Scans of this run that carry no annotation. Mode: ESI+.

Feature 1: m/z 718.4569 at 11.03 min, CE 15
[89.060 [70%], 425.927 [33%], 435.523 [45%], 559.071 [34%], 682.630 [33%], 688.428 [55%], 694.448 [32%], 700.247 [48%], 702.597 [46%], 706.606 [35%], 707.665 [34%], 709.292 [33%], 716.955 [40%], 718.451 [100%]]

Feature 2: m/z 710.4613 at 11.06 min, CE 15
[213.112 [37%], 257.137 [33%], 491.286 [40%], 543.014 [50%], 565.354 [33%], 577.105 [52%], 587.340 [38%], 611.125 [36%], 655.197 [37%], 682.828 [46%], 695.425 [68%], 700.100 [59%], 700.779 [43%], 708.944 [100%]]

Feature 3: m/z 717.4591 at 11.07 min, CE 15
[159.142 [81%], 373.214 [76%], 432.457 [84%], 493.807 [100%], 628.378 [71%], 643.660 [79%], 673.712 [91%], 692.021 [74%], 697.231 [75%], 700.032 [75%], 700.653 [84%], 703.246 [74%], 706.652 [84%], 717.456 [91%]]

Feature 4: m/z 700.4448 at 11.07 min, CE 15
[337.189 [26%], 384.038 [28%], 396.258 [26%], 417.246 [30%], 425.855 [25%], 438.258 [26%], 482.303 [25%], 586.380 [24%], 605.488 [25%], 665.023 [38%], 665.226 [37%], 688.439 [29%], 691.585 [30%], 700.437 [100%]]

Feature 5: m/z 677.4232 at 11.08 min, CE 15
[89.062 [64%], 401.906 [62%], 490.100 [79%], 557.388 [59%], 563.329 [68%], 582.035 [56%], 594.375 [67%], 608.950 [61%], 655.946 [70%], 665.409 [100%], 665.435 [89%], 667.319 [65%], 667.928 [57%], 671.028 [86%]]

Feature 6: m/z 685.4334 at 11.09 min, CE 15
[177.115 [22%], 199.093 [19%], 512.817 [23%], 595.357 [22%], 597.581 [22%], 631.659 [20%], 655.817 [22%], 656.079 [20%], 660.582 [36%], 663.087 [25%], 675.081 [20%], 677.253 [64%], 685.425 [100%], 685.438 [50%]]

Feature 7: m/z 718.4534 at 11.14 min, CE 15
[499.907 [38%], 574.541 [42%], 617.360 [43%], 618.589 [53%], 636.404 [44%], 672.178 [74%], 676.179 [40%], 678.094 [41%], 685.758 [51%], 702.689 [40%], 708.946 [38%], 712.241 [100%], 716.125 [40%], 718.448 [49%]]

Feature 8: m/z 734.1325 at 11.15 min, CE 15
[133.084 [100%], 506.320 [67%], 675.908 [59%], 677.419 [75%], 685.639 [99%], 686.927 [65%], 700.057 [69%], 702.436 [60%], 720.654 [76%], 721.258 [60%], 722.649 [62%], 723.460 [62%], 724.017 [62%], 732.057 [58%]]

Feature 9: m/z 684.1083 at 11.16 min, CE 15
[167.118 [50%], 330.201 [65%], 419.853 [100%], 424.502 [55%], 457.537 [50%], 573.995 [55%], 607.366 [52%], 632.390 [56%], 646.063 [50%], 650.406 [50%], 662.844 [62%], 668.808 [58%], 677.342 [59%], 677.997 [60%]]

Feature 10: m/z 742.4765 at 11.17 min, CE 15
[89.060 [83%], 414.840 [62%], 534.164 [64%], 551.009 [100%], 630.994 [82%], 633.992 [74%], 677.862 [55%], 697.049 [70%], 719.123 [78%], 719.311 [87%], 733.459 [70%], 734.451 [55%], 737.971 [65%], 742.469 [97%]]

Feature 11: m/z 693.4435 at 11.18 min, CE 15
[133.086 [86%], 438.760 [58%], 464.774 [58%], 510.323 [96%], 544.318 [61%], 556.733 [64%], 601.381 [62%], 619.361 [100%], 625.404 [64%], 630.894 [64%], 663.086 [59%], 664.104 [60%], 669.699 [62%], 673.255 [71%]]

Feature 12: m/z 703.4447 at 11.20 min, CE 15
[89.060 [26%], 420.500 [26%], 438.254 [30%], 636.398 [55%], 662.422 [26%], 675.426 [23%], 676.014 [31%], 677.760 [27%], 679.823 [23%], 682.930 [24%], 686.536 [29%], 691.639 [24%], 698.462 [28%], 703.450 [100%]]

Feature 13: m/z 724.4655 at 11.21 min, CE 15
[147.100 [33%], 467.979 [37%], 516.142 [39%], 560.546 [33%], 612.587 [50%], 623.888 [31%], 674.235 [29%], 684.596 [53%], 694.041 [39%], 697.758 [28%], 712.172 [28%], 717.208 [31%], 720.943 [30%], 724.463 [100%]]

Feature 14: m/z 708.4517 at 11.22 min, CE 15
[89.059 [68%], 461.270 [50%], 479.296 [53%], 516.303 [63%], 549.417 [61%], 562.602 [55%], 563.352 [67%], 595.868 [46%], 602.704 [75%], 612.380 [53%], 668.702 [56%], 675.168 [52%], 694.606 [100%], 708.457 [68%]]

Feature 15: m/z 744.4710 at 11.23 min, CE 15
[133.088 [29%], 523.334 [27%], 608.369 [29%], 617.709 [31%], 624.169 [34%], 696.932 [30%], 709.440 [28%], 715.044 [28%], 716.894 [32%], 732.447 [40%], 733.465 [45%], 738.836 [33%], 744.461 [98%], 744.482 [100%]]

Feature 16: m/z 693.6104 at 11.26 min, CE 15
[355.756 [42%], 416.451 [42%], 420.762 [57%], 512.582 [100%], 552.337 [52%], 642.920 [41%], 655.575 [88%], 662.590 [44%], 662.937 [44%], 666.073 [44%], 668.461 [43%], 674.911 [57%], 686.244 [44%], 692.095 [44%]]

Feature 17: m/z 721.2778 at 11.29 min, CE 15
[433.759 [73%], 468.281 [98%], 533.327 [80%], 548.745 [58%], 576.628 [76%], 632.824 [71%], 643.385 [71%], 661.672 [100%], 696.954 [72%], 702.102 [73%], 702.846 [63%], 703.234 [85%], 709.452 [74%], 721.276 [95%]]

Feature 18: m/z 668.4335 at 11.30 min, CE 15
[101.099 [70%], 399.226 [54%], 401.251 [82%], 530.070 [46%], 539.990 [100%], 549.823 [57%], 555.936 [63%], 566.179 [57%], 578.035 [47%], 595.137 [56%], 609.306 [44%], 627.400 [51%], 653.296 [58%], 665.673 [45%]]

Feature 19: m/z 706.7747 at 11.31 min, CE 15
[324.855 [46%], 586.095 [47%], 610.871 [45%], 615.459 [46%], 667.922 [72%], 692.243 [57%], 694.439 [95%], 696.594 [48%], 696.930 [42%], 697.003 [46%], 697.422 [51%], 698.103 [54%], 704.969 [41%], 705.160 [100%]]

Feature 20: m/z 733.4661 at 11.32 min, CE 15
[174.100 [28%], 178.126 [22%], 469.293 [22%], 489.308 [30%], 536.836 [19%], 560.762 [20%], 611.380 [23%], 697.631 [21%], 704.130 [31%], 717.866 [25%], 719.964 [26%], 727.952 [19%], 731.703 [21%], 733.460 [100%]]

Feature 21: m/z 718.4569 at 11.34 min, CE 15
[146.896 [37%], 315.182 [34%], 558.684 [37%], 598.447 [52%], 617.643 [35%], 660.614 [36%], 685.829 [34%], 688.727 [47%], 689.924 [39%], 694.645 [45%], 703.998 [35%], 705.654 [100%], 705.847 [57%], 718.453 [87%]]

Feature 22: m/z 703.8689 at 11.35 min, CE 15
[89.058 [38%], 147.100 [38%], 472.283 [44%], 492.101 [50%], 515.717 [40%], 550.670 [38%], 570.847 [43%], 626.391 [38%], 644.543 [47%], 666.012 [40%], 682.417 [54%], 690.998 [61%], 694.429 [100%], 697.347 [44%]]

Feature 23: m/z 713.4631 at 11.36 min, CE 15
[89.059 [82%], 294.991 [66%], 427.922 [78%], 556.930 [67%], 604.111 [88%], 632.700 [67%], 685.422 [100%], 689.772 [86%], 693.094 [86%], 703.040 [76%], 703.428 [88%], 703.784 [65%], 704.771 [68%], 711.920 [83%]]

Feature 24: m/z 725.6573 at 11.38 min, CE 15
[604.181 [89%], 694.672 [74%], 697.096 [82%], 702.120 [89%], 709.293 [71%], 711.282 [82%], 714.454 [89%], 714.653 [100%], 715.604 [61%], 718.466 [82%], 723.460 [83%], 723.779 [84%], 724.061 [73%], 724.111 [88%]]

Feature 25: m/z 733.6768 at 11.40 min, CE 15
[507.989 [60%], 517.338 [69%], 659.804 [64%], 677.223 [72%], 686.156 [71%], 688.441 [57%], 688.998 [63%], 702.122 [80%], 707.123 [74%], 710.244 [61%], 715.443 [100%], 716.687 [57%], 720.044 [73%], 729.098 [63%]]

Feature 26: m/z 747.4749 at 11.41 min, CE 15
[286.704 [41%], 518.317 [37%], 568.946 [41%], 615.610 [33%], 696.135 [36%], 719.789 [46%], 720.010 [46%], 726.125 [46%], 731.504 [41%], 734.871 [51%], 735.620 [34%], 739.752 [43%], 745.253 [53%], 747.464 [100%]]

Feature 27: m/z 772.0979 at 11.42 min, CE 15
[184.075 [55%], 239.144 [43%], 342.674 [43%], 384.231 [44%], 448.787 [43%], 470.469 [44%], 573.344 [49%], 626.384 [41%], 700.056 [47%], 733.705 [57%], 741.644 [61%], 747.494 [56%], 751.287 [42%], 760.021 [100%]]

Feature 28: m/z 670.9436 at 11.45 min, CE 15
[401.254 [88%], 401.742 [97%], 411.252 [56%], 423.767 [59%], 504.891 [46%], 513.319 [66%], 515.920 [57%], 544.855 [48%], 584.354 [69%], 584.659 [53%], 600.714 [48%], 645.014 [53%], 646.099 [100%], 663.542 [51%]]

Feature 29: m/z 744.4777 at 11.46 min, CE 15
[89.059 [60%], 429.004 [46%], 525.514 [52%], 528.320 [57%], 701.449 [61%], 705.448 [57%], 714.280 [67%], 715.061 [53%], 718.941 [48%], 732.848 [83%], 733.068 [58%], 734.119 [92%], 740.474 [56%], 744.475 [100%]]

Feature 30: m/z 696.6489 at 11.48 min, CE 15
[331.349 [24%], 497.304 [23%], 541.594 [29%], 562.855 [28%], 571.847 [26%], 572.352 [27%], 654.419 [25%], 665.243 [24%], 673.085 [30%], 676.440 [23%], 685.425 [30%], 687.006 [23%], 688.852 [23%], 696.647 [100%]]

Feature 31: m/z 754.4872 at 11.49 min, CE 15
[568.323 [63%], 618.384 [70%], 624.181 [56%], 685.577 [78%], 695.928 [100%], 696.083 [94%], 707.289 [65%], 726.299 [56%], 728.790 [54%], 740.964 [58%], 742.772 [69%], 747.472 [67%], 752.676 [61%], 754.493 [80%]]

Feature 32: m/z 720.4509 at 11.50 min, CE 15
[449.944 [81%], 452.541 [53%], 490.915 [57%], 505.306 [70%], 608.169 [63%], 616.042 [54%], 627.409 [72%], 639.223 [100%], 656.915 [53%], 686.760 [73%], 692.426 [61%], 698.626 [66%], 704.400 [57%], 704.475 [61%]]

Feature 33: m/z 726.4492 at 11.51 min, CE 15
[89.059 [40%], 447.266 [48%], 557.475 [45%], 625.304 [44%], 632.867 [60%], 666.013 [46%], 675.719 [93%], 700.628 [43%], 701.440 [59%], 702.284 [44%], 702.864 [40%], 719.770 [40%], 721.791 [43%], 726.455 [100%]]

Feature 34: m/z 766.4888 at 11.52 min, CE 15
[473.092 [50%], 522.565 [45%], 524.730 [70%], 526.327 [46%], 567.161 [42%], 595.610 [51%], 597.045 [47%], 697.622 [45%], 714.248 [61%], 738.457 [41%], 741.820 [47%], 753.139 [46%], 757.825 [48%], 766.492 [100%]]

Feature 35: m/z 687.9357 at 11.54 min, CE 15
[416.749 [66%], 417.689 [65%], 503.572 [66%], 569.983 [98%], 615.613 [100%], 641.409 [98%], 644.383 [75%], 664.430 [68%], 665.430 [86%], 666.123 [94%], 667.974 [83%], 668.664 [100%], 669.417 [72%], 677.579 [90%]]

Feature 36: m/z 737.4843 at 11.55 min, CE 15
[496.506 [71%], 505.301 [72%], 505.717 [76%], 531.484 [77%], 577.352 [100%], 591.870 [69%], 604.704 [99%], 621.408 [66%], 630.605 [62%], 675.923 [88%], 689.000 [94%], 712.258 [91%], 718.011 [68%], 724.216 [85%]]

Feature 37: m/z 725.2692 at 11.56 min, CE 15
[253.779 [66%], 435.271 [100%], 452.542 [53%], 505.301 [55%], 540.846 [52%], 545.824 [60%], 606.970 [55%], 616.723 [70%], 618.648 [64%], 635.994 [62%], 705.405 [62%], 712.713 [85%], 714.119 [78%], 717.713 [75%]]

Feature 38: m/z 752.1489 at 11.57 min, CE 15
[493.284 [52%], 512.324 [50%], 619.161 [43%], 619.387 [57%], 692.438 [53%], 697.198 [64%], 710.866 [63%], 711.466 [85%], 726.267 [43%], 730.430 [44%], 738.272 [100%], 742.960 [48%], 743.318 [44%], 744.054 [50%]]

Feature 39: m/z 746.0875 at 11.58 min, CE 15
[493.969 [58%], 510.621 [66%], 577.802 [51%], 586.053 [62%], 602.005 [56%], 628.137 [55%], 648.256 [69%], 680.567 [100%], 732.462 [52%], 732.536 [51%], 732.669 [61%], 736.066 [58%], 743.527 [52%], 746.085 [75%]]

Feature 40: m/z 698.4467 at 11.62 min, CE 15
[133.085 [82%], 202.261 [86%], 324.088 [75%], 541.837 [84%], 570.103 [64%], 581.358 [75%], 589.167 [83%], 629.814 [69%], 633.130 [100%], 636.418 [65%], 689.602 [75%], 689.950 [80%], 692.428 [90%], 698.449 [67%]]

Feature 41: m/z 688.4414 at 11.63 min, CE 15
[383.233 [38%], 445.266 [41%], 455.081 [36%], 511.300 [53%], 562.797 [51%], 581.619 [45%], 610.299 [52%], 621.668 [38%], 631.186 [36%], 633.641 [35%], 633.792 [40%], 640.406 [66%], 654.906 [40%], 688.441 [100%]]

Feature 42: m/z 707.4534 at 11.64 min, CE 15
[148.865 [48%], 383.138 [63%], 439.200 [45%], 495.264 [100%], 496.263 [78%], 551.337 [46%], 607.385 [57%], 616.041 [67%], 657.902 [54%], 662.912 [45%], 686.753 [47%], 693.956 [61%], 702.286 [48%], 707.448 [57%]]

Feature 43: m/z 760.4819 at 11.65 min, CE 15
[184.076 [77%], 461.291 [36%], 493.792 [30%], 507.971 [63%], 573.595 [35%], 618.804 [44%], 626.730 [36%], 687.510 [41%], 726.273 [37%], 747.583 [58%], 749.456 [31%], 750.261 [32%], 751.049 [100%], 760.480 [45%]]

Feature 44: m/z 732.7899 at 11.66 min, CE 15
[379.912 [73%], 468.784 [77%], 541.929 [56%], 619.957 [89%], 630.726 [74%], 639.819 [58%], 680.764 [63%], 688.757 [82%], 706.445 [77%], 706.771 [100%], 717.101 [60%], 717.248 [70%], 720.653 [79%], 723.039 [57%]]

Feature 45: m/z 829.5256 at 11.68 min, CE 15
[331.098 [21%], 521.413 [5%], 575.305 [8%], 725.442 [2%], 737.469 [2%], 763.876 [3%], 772.487 [3%], 772.909 [3%], 792.175 [2%], 794.526 [3%], 799.100 [2%], 800.359 [3%], 813.516 [3%], 829.525 [100%]]

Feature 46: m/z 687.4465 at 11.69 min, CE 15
[164.112 [50%], 403.233 [49%], 531.152 [54%], 582.515 [54%], 596.373 [64%], 602.154 [53%], 622.384 [51%], 631.923 [57%], 652.399 [72%], 667.161 [54%], 668.896 [63%], 676.139 [100%], 679.786 [56%], 687.447 [65%]]

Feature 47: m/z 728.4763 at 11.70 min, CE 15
[89.060 [61%], 423.263 [48%], 486.790 [81%], 549.086 [56%], 568.105 [46%], 644.375 [59%], 659.006 [43%], 663.204 [53%], 678.287 [62%], 686.435 [100%], 700.420 [47%], 706.579 [88%], 722.608 [49%], 728.477 [88%]]

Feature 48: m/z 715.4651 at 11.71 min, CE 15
[373.715 [67%], 467.936 [82%], 497.806 [65%], 563.011 [81%], 588.356 [94%], 589.390 [63%], 592.596 [100%], 607.867 [65%], 627.643 [69%], 668.764 [96%], 672.921 [77%], 673.947 [69%], 694.442 [81%], 708.683 [67%]]

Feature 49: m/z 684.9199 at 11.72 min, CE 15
[213.108 [48%], 400.247 [36%], 460.284 [49%], 479.050 [70%], 498.042 [36%], 574.108 [34%], 577.199 [100%], 617.501 [34%], 642.573 [36%], 661.916 [40%], 663.883 [57%], 673.980 [35%], 675.418 [46%], 677.921 [41%]]

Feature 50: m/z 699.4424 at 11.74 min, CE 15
[408.255 [77%], 439.978 [59%], 498.448 [91%], 500.305 [68%], 519.323 [72%], 542.753 [100%], 551.746 [79%], 584.348 [70%], 620.895 [59%], 652.065 [80%], 658.139 [59%], 668.752 [81%], 669.410 [67%], 696.651 [69%]]

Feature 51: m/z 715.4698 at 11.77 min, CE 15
[422.460 [75%], 479.786 [60%], 537.335 [48%], 554.478 [50%], 561.673 [56%], 578.360 [57%], 581.343 [52%], 591.955 [65%], 614.393 [74%], 643.663 [50%], 691.424 [71%], 704.109 [100%], 706.295 [59%], 706.771 [63%]]

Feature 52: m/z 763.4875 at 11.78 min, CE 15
[89.061 [49%], 145.123 [68%], 460.785 [50%], 543.328 [36%], 544.324 [41%], 636.188 [100%], 651.083 [39%], 670.462 [54%], 714.101 [77%], 742.810 [52%], 744.127 [47%], 749.669 [56%], 752.869 [39%], 761.882 [47%]]

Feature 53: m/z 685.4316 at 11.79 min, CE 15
[187.115 [100%], 222.160 [55%], 395.732 [81%], 397.915 [55%], 446.274 [66%], 507.914 [61%], 589.633 [69%], 611.590 [42%], 616.861 [71%], 630.133 [43%], 641.399 [71%], 654.796 [55%], 665.941 [53%], 685.425 [85%]]

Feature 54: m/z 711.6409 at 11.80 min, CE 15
[89.061 [77%], 159.140 [46%], 490.061 [61%], 499.651 [69%], 575.084 [48%], 603.625 [45%], 636.740 [59%], 641.410 [54%], 642.373 [45%], 660.904 [66%], 673.626 [46%], 688.286 [100%], 691.419 [62%], 699.644 [61%]]

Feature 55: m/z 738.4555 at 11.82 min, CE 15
[75.064 [68%], 215.838 [59%], 475.049 [83%], 574.359 [60%], 610.206 [59%], 632.023 [57%], 650.835 [60%], 661.663 [58%], 698.034 [72%], 703.965 [100%], 719.960 [66%], 721.634 [69%], 736.105 [73%], 738.451 [67%]]

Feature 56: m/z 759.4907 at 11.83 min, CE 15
[184.073 [90%], 435.254 [69%], 480.298 [57%], 493.294 [75%], 520.712 [68%], 565.712 [61%], 605.638 [59%], 679.863 [61%], 714.856 [75%], 728.657 [63%], 738.834 [57%], 748.629 [100%], 753.174 [88%], 757.640 [77%]]

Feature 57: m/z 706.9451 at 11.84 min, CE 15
[89.060 [44%], 194.119 [49%], 267.174 [51%], 283.173 [42%], 365.228 [42%], 409.263 [41%], 583.337 [40%], 643.642 [42%], 646.071 [69%], 660.606 [100%], 675.089 [80%], 683.773 [52%], 692.409 [69%], 706.950 [62%]]

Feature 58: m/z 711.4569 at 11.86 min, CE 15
[306.178 [78%], 455.278 [100%], 543.842 [57%], 554.327 [77%], 564.321 [62%], 579.203 [68%], 606.697 [62%], 635.895 [90%], 640.060 [63%], 657.011 [62%], 692.185 [69%], 699.824 [63%], 703.235 [79%], 711.462 [89%]]

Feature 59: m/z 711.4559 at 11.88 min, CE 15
[89.062 [66%], 153.948 [67%], 319.185 [73%], 373.229 [58%], 458.009 [63%], 527.332 [62%], 580.970 [70%], 662.754 [84%], 693.415 [100%], 695.414 [75%], 697.646 [86%], 699.192 [94%], 699.692 [75%], 709.441 [63%]]

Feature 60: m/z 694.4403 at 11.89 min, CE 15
[233.811 [45%], 301.859 [44%], 534.330 [50%], 614.133 [49%], 618.369 [51%], 633.887 [56%], 634.068 [57%], 635.726 [50%], 655.384 [66%], 660.669 [100%], 660.820 [67%], 667.409 [49%], 677.835 [80%], 694.434 [62%]]

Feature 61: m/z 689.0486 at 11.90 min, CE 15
[103.075 [50%], 376.218 [59%], 474.796 [69%], 489.301 [57%], 510.317 [100%], 531.133 [64%], 562.373 [54%], 570.349 [94%], 584.949 [59%], 641.601 [55%], 645.654 [55%], 670.768 [71%], 677.425 [94%], 685.370 [76%]]

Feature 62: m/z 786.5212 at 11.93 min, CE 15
[189.136 [100%], 387.222 [50%], 403.233 [69%], 434.268 [52%], 441.920 [56%], 535.361 [63%], 579.014 [75%], 589.021 [51%], 659.405 [73%], 667.406 [56%], 680.419 [59%], 695.939 [61%], 754.792 [69%], 761.927 [69%]]

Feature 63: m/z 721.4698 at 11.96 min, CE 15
[89.059 [42%], 442.016 [56%], 503.319 [46%], 512.342 [50%], 516.103 [66%], 529.586 [51%], 604.608 [100%], 617.356 [92%], 623.999 [62%], 653.665 [46%], 682.426 [46%], 694.435 [53%], 698.104 [42%], 707.945 [72%]]

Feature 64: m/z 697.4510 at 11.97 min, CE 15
[234.805 [76%], 386.254 [55%], 402.908 [61%], 519.971 [100%], 521.826 [56%], 573.863 [66%], 585.858 [76%], 663.403 [86%], 670.858 [56%], 679.809 [67%], 680.447 [75%], 680.569 [78%], 685.937 [82%], 695.630 [77%]]

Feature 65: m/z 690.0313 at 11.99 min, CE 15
[359.221 [55%], 375.356 [64%], 397.428 [90%], 491.865 [81%], 523.320 [97%], 575.062 [70%], 575.763 [71%], 586.086 [55%], 595.574 [100%], 601.385 [65%], 616.579 [66%], 637.715 [54%], 656.719 [67%], 672.240 [89%]]

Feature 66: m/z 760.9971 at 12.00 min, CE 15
[184.076 [86%], 186.936 [50%], 367.228 [75%], 482.792 [85%], 532.316 [54%], 591.372 [79%], 613.716 [53%], 629.145 [77%], 644.385 [52%], 665.914 [60%], 681.756 [54%], 717.198 [65%], 729.421 [100%], 759.052 [69%]]

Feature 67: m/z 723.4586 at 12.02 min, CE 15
[352.653 [62%], 467.288 [56%], 471.292 [71%], 492.162 [100%], 593.376 [78%], 594.763 [66%], 628.403 [77%], 629.096 [67%], 635.647 [81%], 663.429 [59%], 694.025 [67%], 712.631 [87%], 714.932 [91%], 723.449 [98%]]

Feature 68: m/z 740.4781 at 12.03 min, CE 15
[89.061 [38%], 426.930 [39%], 616.875 [51%], 678.751 [43%], 690.661 [50%], 691.622 [54%], 705.248 [100%], 715.113 [41%], 715.950 [73%], 727.704 [48%], 729.116 [41%], 730.138 [52%], 732.792 [65%], 740.485 [47%]]

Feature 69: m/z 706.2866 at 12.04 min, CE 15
[379.242 [46%], 472.706 [97%], 513.653 [54%], 562.454 [47%], 563.342 [61%], 579.859 [46%], 583.344 [45%], 617.989 [59%], 627.381 [41%], 656.933 [40%], 677.588 [68%], 697.595 [53%], 699.465 [41%], 701.656 [100%]]

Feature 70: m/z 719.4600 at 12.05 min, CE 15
[196.881 [52%], 451.943 [57%], 480.954 [58%], 493.565 [73%], 517.058 [54%], 535.327 [53%], 538.227 [92%], 625.648 [77%], 645.604 [61%], 704.768 [55%], 707.274 [59%], 709.506 [67%], 715.440 [100%], 717.331 [54%]]

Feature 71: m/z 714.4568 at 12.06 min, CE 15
[467.261 [71%], 552.604 [81%], 557.338 [76%], 569.345 [58%], 577.691 [100%], 595.316 [59%], 626.228 [64%], 626.593 [80%], 629.886 [69%], 661.605 [60%], 664.753 [82%], 675.939 [81%], 704.196 [71%], 711.682 [74%]]

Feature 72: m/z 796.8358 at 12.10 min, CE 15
[103.945 [45%], 471.680 [39%], 529.301 [46%], 561.515 [45%], 601.465 [42%], 651.406 [38%], 669.992 [51%], 717.639 [46%], 728.227 [46%], 730.813 [61%], 741.466 [51%], 753.989 [35%], 776.884 [53%], 787.010 [100%]]

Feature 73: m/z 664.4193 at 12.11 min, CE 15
[143.108 [54%], 268.915 [89%], 410.467 [62%], 463.298 [56%], 489.303 [66%], 504.654 [96%], 559.103 [100%], 562.357 [56%], 570.749 [53%], 576.359 [61%], 580.765 [55%], 601.698 [62%], 603.626 [67%], 641.081 [83%]]

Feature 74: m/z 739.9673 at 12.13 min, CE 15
[395.732 [34%], 440.245 [35%], 496.802 [57%], 509.304 [43%], 539.561 [42%], 545.308 [36%], 548.334 [34%], 551.337 [66%], 594.953 [40%], 622.133 [39%], 625.582 [52%], 627.071 [43%], 659.758 [100%], 664.753 [40%]]

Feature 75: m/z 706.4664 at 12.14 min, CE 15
[73.030 [47%], 392.912 [75%], 432.254 [76%], 472.493 [84%], 537.931 [58%], 562.014 [53%], 592.609 [67%], 669.992 [47%], 679.633 [76%], 681.931 [100%], 684.937 [79%], 685.445 [52%], 695.433 [46%], 697.149 [53%]]

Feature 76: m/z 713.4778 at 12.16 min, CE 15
[234.040 [39%], 322.854 [31%], 475.283 [46%], 492.299 [60%], 514.318 [31%], 527.340 [30%], 546.679 [32%], 568.615 [35%], 575.371 [49%], 576.302 [41%], 617.208 [36%], 666.397 [31%], 678.710 [100%], 697.439 [35%]]

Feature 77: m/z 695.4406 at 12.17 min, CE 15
[158.106 [60%], 424.267 [69%], 483.129 [74%], 530.073 [68%], 544.932 [53%], 568.365 [53%], 570.346 [48%], 594.625 [52%], 619.952 [48%], 625.390 [72%], 647.886 [61%], 655.753 [48%], 688.921 [100%], 693.940 [66%]]

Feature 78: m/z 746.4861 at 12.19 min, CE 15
[388.949 [41%], 433.255 [48%], 533.336 [42%], 548.945 [52%], 595.889 [62%], 599.875 [48%], 625.632 [41%], 633.852 [60%], 639.889 [75%], 652.411 [43%], 673.417 [42%], 697.185 [79%], 713.109 [75%], 716.441 [100%]]

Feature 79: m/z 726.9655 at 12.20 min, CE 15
[193.135 [52%], 366.239 [51%], 387.231 [56%], 423.241 [100%], 517.994 [50%], 519.493 [45%], 565.896 [99%], 574.333 [50%], 588.574 [47%], 604.904 [60%], 611.613 [54%], 641.735 [47%], 650.404 [60%], 725.463 [73%]]

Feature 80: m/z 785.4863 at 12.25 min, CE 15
[184.073 [100%], 321.196 [42%], 447.267 [42%], 456.077 [44%], 460.277 [33%], 557.354 [35%], 649.908 [64%], 671.603 [45%], 689.437 [38%], 697.778 [34%], 701.424 [34%], 725.478 [32%], 750.817 [71%], 761.968 [50%]]

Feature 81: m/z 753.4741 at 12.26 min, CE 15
[240.741 [54%], 319.699 [89%], 358.217 [50%], 361.217 [54%], 551.090 [51%], 555.342 [99%], 559.847 [97%], 573.347 [69%], 582.121 [71%], 708.500 [100%], 723.457 [50%], 737.878 [57%], 744.635 [73%], 753.469 [51%]]

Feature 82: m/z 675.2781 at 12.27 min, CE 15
[135.093 [50%], 418.915 [52%], 479.050 [90%], 492.042 [85%], 553.010 [54%], 561.368 [60%], 592.605 [72%], 607.625 [59%], 616.903 [100%], 635.286 [64%], 637.900 [86%], 652.713 [51%], 664.936 [75%], 665.416 [53%]]

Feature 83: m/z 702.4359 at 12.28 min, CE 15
[89.060 [80%], 213.111 [62%], 313.696 [86%], 395.254 [62%], 531.600 [71%], 552.341 [71%], 623.037 [86%], 630.382 [63%], 659.764 [72%], 669.223 [77%], 676.429 [85%], 687.444 [100%], 691.029 [90%], 693.648 [99%]]

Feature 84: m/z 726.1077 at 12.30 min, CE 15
[160.868 [29%], 470.104 [21%], 589.758 [100%], 612.366 [19%], 663.923 [26%], 667.365 [29%], 670.756 [23%], 682.258 [18%], 689.119 [32%], 699.068 [18%], 709.181 [41%], 716.285 [25%], 717.728 [26%], 717.976 [18%]]

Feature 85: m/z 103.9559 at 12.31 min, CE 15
[88.431 [83%], 101.553 [100%]]

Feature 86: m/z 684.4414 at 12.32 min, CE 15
[133.086 [54%], 177.112 [59%], 193.133 [99%], 273.104 [48%], 379.231 [41%], 445.940 [42%], 448.273 [44%], 450.960 [62%], 477.469 [36%], 552.971 [36%], 567.089 [54%], 602.364 [59%], 644.383 [100%], 660.398 [41%]]

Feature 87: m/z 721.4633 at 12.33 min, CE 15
[380.727 [61%], 434.777 [44%], 502.298 [57%], 513.316 [51%], 552.080 [55%], 564.011 [53%], 576.871 [43%], 590.600 [54%], 701.423 [54%], 701.647 [51%], 709.286 [68%], 711.652 [100%], 712.436 [70%], 713.437 [47%]]

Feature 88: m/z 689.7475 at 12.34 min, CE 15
[244.165 [55%], 403.746 [57%], 489.792 [59%], 520.273 [53%], 536.727 [55%], 573.365 [50%], 593.735 [71%], 599.875 [84%], 603.034 [58%], 609.397 [71%], 636.739 [50%], 682.216 [54%], 687.421 [100%], 687.831 [56%]]

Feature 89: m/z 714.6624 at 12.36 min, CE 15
[85.067 [49%], 425.755 [42%], 438.515 [43%], 566.699 [51%], 650.417 [42%], 656.406 [60%], 665.662 [56%], 666.025 [59%], 674.987 [63%], 690.794 [56%], 698.611 [53%], 701.947 [59%], 703.762 [100%], 707.193 [67%]]

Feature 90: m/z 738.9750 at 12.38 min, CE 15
[287.757 [49%], 469.951 [59%], 545.262 [67%], 595.126 [54%], 622.373 [49%], 668.929 [77%], 674.499 [56%], 678.924 [54%], 680.584 [51%], 686.437 [53%], 691.925 [100%], 692.514 [59%], 702.290 [85%], 706.460 [59%]]

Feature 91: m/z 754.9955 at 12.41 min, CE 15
[184.071 [66%], 425.501 [97%], 431.925 [54%], 472.277 [54%], 488.302 [57%], 523.463 [55%], 530.531 [79%], 541.350 [69%], 548.753 [100%], 560.586 [53%], 623.383 [69%], 673.439 [59%], 726.055 [51%], 744.464 [73%]]

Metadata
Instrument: Waters SYNAPT G2-S
